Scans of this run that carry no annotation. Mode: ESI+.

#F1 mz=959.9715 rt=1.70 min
m/e;height
335.995;86
504.018;96
529.703;110
580.705;110
648.814;95
676.031;73
678.670;99
866.174;94
880.312;116
923.633;40
951.938;22
958.008;134
959.966;1000

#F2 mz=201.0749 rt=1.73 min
m/e;height
156.973;204
168.999;194
182.042;115
184.100;174
186.032;302
201.077;1000

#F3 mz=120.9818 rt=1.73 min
m/e;height
84.962;551
97.031;150
102.971;1000
102.998;182
120.983;269

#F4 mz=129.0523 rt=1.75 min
m/e;height
92.944;448
106.964;377
112.084;870
129.052;1000

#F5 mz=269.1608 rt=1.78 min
m/e;height
101.057;335
133.085;197
134.090;163
145.088;485
146.097;238
182.943;153
186.910;140
189.113;161
195.057;134
198.933;138
207.092;161
207.131;372
216.939;128
234.951;590
239.150;262
252.156;128
252.958;163
269.163;1000

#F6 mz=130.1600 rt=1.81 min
m/e;height
97.990;49
130.161;1000

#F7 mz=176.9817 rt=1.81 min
m/e;height
89.059;90
106.992;438
141.958;141
157.979;323
158.973;278
159.076;163
159.967;309
174.987;166
176.980;1000

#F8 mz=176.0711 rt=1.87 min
m/e;height
117.951;94
125.009;108
137.046;171
145.011;107
154.057;372
157.999;81
159.980;118
176.070;1000

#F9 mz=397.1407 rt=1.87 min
m/e;height
101.064;42
173.011;41
189.041;117
193.040;35
208.060;35
209.959;33
219.061;79
232.069;41
237.062;94
263.078;50
272.884;33
307.106;146
309.108;47
351.135;1000
352.137;214
353.126;45
376.905;33

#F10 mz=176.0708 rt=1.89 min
m/e;height
106.998;56
115.972;21
123.036;56
134.998;49
136.075;58
141.054;79
153.164;35
154.058;496
159.965;39
167.076;69
176.071;1000

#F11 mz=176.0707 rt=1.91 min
m/e;height
101.055;8
123.037;39
125.019;48
132.044;57
142.998;53
146.966;45
151.031;63
153.058;68
154.061;156
156.962;66
158.001;75
158.967;76
159.967;28
176.070;1000

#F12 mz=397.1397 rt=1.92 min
m/e;height
171.036;38
176.032;33
219.053;142
221.074;46
237.063;64
237.122;36
263.080;183
264.085;56
264.839;37
302.079;49
307.103;280
337.100;33
351.057;38
351.135;1000
352.136;184
354.237;38
361.000;37
388.169;37

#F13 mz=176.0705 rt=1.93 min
m/e;height
92.900;24
125.000;23
126.037;34
141.958;30
146.191;10
148.093;22
151.928;31
154.059;25
157.968;24
158.004;23
159.979;23
161.066;27
176.071;1000

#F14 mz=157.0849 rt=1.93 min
m/e;height
95.086;100
97.959;94
125.053;21
157.082;1000

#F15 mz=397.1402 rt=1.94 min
m/e;height
129.109;30
189.041;45
193.041;39
219.056;57
259.983;33
263.078;74
291.082;35
307.102;120
351.133;1000
352.134;172
355.855;30

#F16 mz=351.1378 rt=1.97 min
m/e;height
156.972;265
191.058;247
192.036;159
209.895;167
218.041;199
218.934;167
219.053;371
268.214;241
270.063;159
272.087;199
297.870;191
306.077;196
307.107;183
317.042;223
331.304;204
342.887;191
349.243;156
351.141;1000

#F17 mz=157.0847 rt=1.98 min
m/e;height
95.085;188
95.104;52
124.973;80
125.976;83
157.084;1000

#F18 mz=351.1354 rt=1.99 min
m/e;height
129.103;114
172.078;66
204.103;96
255.060;98
263.086;116
268.956;76
269.100;111
269.863;95
273.053;116
273.083;94
287.171;78
297.877;72
307.103;122
308.917;87
315.067;79
325.878;81
332.888;169
351.138;1000

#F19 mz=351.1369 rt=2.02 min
m/e;height
162.999;114
217.033;65
219.041;96
219.117;46
247.868;30
250.978;77
263.088;185
278.858;113
307.097;43
315.864;91
316.898;102
323.920;103
328.086;98
333.289;109
348.897;53
349.182;212
349.242;134
351.135;1000

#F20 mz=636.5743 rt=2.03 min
m/e;height
154.057;206
176.072;1000
193.040;91
224.977;98
240.951;87
280.086;119
292.158;70
321.136;108
321.941;78
350.873;74
351.135;72
460.271;90
483.150;81
503.732;97
532.857;89
588.980;79
612.779;80
634.258;126

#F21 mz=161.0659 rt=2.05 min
m/e;height
84.963;37
100.931;8
100.988;12
104.030;42
113.962;28
117.037;47
119.001;8
125.982;13
126.045;41
139.052;218
143.999;23
145.009;9
148.055;64
152.061;22
161.065;1000

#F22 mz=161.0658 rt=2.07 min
m/e;height
84.962;13
100.992;18
113.038;14
117.037;12
119.004;9
124.994;10
126.045;77
139.052;203
141.960;13
143.122;11
143.998;22
145.018;56
148.057;77
149.063;24
161.065;1000

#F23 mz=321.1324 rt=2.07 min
m/e;height
85.103;25
96.086;22
127.085;22
162.071;20
167.068;18
187.912;22
201.962;20
225.061;18
248.938;21
250.140;22
251.073;15
260.915;25
266.139;18
272.095;19
272.888;22
284.000;23
319.171;18
321.130;1000

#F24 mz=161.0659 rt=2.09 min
m/e;height
84.961;12
93.081;15
99.946;10
100.992;11
108.038;15
120.005;9
124.993;9
125.988;12
126.044;89
137.015;16
139.052;190
141.049;11
143.067;11
143.998;25
145.019;16
148.058;40
157.020;14
161.065;1000

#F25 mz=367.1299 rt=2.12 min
m/e;height
189.044;85
207.055;82
233.072;157
251.081;110
277.094;175
321.122;1000
322.126;137
323.125;30

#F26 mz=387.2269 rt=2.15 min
m/e;height
154.073;188
225.137;373
237.131;270
255.081;260
260.902;276
266.149;235
269.159;241
270.893;263
285.872;223
296.853;260
300.043;292
329.175;204
331.207;201
352.879;292
353.180;179
368.998;210
378.204;342
387.222;1000

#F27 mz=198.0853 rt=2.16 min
m/e;height
139.057;50
154.058;213
158.025;52
166.029;58
175.031;45
176.071;237
189.047;28
193.036;33
194.994;26
198.084;1000

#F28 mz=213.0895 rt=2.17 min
m/e;height
83.020;59
109.069;95
140.037;84
143.105;89
145.049;201
160.057;351
176.980;96
182.066;104
191.075;211
194.993;62
207.864;23
213.091;1000

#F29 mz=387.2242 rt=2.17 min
m/e;height
133.084;280
174.091;243
189.114;240
219.122;290
225.134;232
229.128;216
252.971;190
294.347;277
306.986;172
309.159;177
325.059;164
334.869;229
351.141;164
351.866;161
355.870;267
358.891;169
359.236;206
387.225;1000

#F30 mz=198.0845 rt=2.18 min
m/e;height
95.086;17
104.028;19
110.031;31
112.988;15
132.039;22
145.049;40
153.001;18
154.058;68
163.028;19
174.991;74
176.039;17
176.070;213
179.013;18
179.105;24
182.014;20
189.044;20
193.043;50
198.083;1000

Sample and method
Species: Homo sapiens
Acquired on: maXis
Preparation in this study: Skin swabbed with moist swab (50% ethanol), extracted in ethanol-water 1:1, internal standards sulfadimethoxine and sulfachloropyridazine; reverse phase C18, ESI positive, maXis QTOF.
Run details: method: C18 reverse phase, ESI positive, maXis; material: facial skin swab; extract: ethanol-water 1:1; clinical group: healthy
Project: Shiseido skin samples
